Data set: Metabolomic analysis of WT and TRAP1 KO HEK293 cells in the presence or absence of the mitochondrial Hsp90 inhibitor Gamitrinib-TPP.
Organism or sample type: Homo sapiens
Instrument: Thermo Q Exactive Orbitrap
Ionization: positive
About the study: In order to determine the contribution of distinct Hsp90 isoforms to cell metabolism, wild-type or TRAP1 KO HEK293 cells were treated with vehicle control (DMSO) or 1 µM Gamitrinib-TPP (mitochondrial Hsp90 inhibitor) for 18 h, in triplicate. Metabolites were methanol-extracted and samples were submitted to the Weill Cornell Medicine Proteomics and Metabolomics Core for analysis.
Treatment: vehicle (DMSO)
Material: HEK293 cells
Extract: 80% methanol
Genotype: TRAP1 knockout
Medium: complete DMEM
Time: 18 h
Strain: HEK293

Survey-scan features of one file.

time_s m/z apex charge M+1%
988 189.135 1.6e4 - -
990 84.081 2.1e5 1 6
990 147.108 8.5e4 - -
990 367.031 3.3e4 - -
990 481.017 3.1e4 - -
990 363.046 2.8e4 - -
990 170.098 2.8e4 - -
990 147.122 2.4e4 - -
990 130.082 2.2e4 - -
991 289.053 1.3e5 - -
991 102.091 1.0e5 - -
991 147.107 9.9e4 - -
991 311.035 8.5e4 - -
991 359.164 4.4e4 - -
991 207.051 2.9e4 - -
991 149.120 2.6e4 - -
991 483.005 2.0e4 - -
992 149.117 7.2e4 - -
992 273.080 3.7e4 - -
992 113.046 1.9e4 - -
992 115.075 1.7e4 - -
994 100.076 1.2e5 - -
994 327.080 4.4e4 - -
994 231.069 3.6e4 - -
995 430.995 1.6e4 - -
996 333.017 1.5e4 - -
998 158.165 9.6e4 - -
998 150.113 2.4e4 - -
999 103.087 1.6e5 - -
1003 129.127 1.6e4 - -
1004 130.123 2.2e4 - -
1006 96.056 2.9e4 - -
1006 135.055 1.5e4 - -
1007 154.086 2.3e4 - -
1008 140.107 4.4e4 - -
1008 172.170 3.7e4 - -
1008 259.190 3.0e4 - -
1008 149.023 1.7e4 - -
1008 213.160 1.7e4 - -
1011 175.112 1.5e5 - -
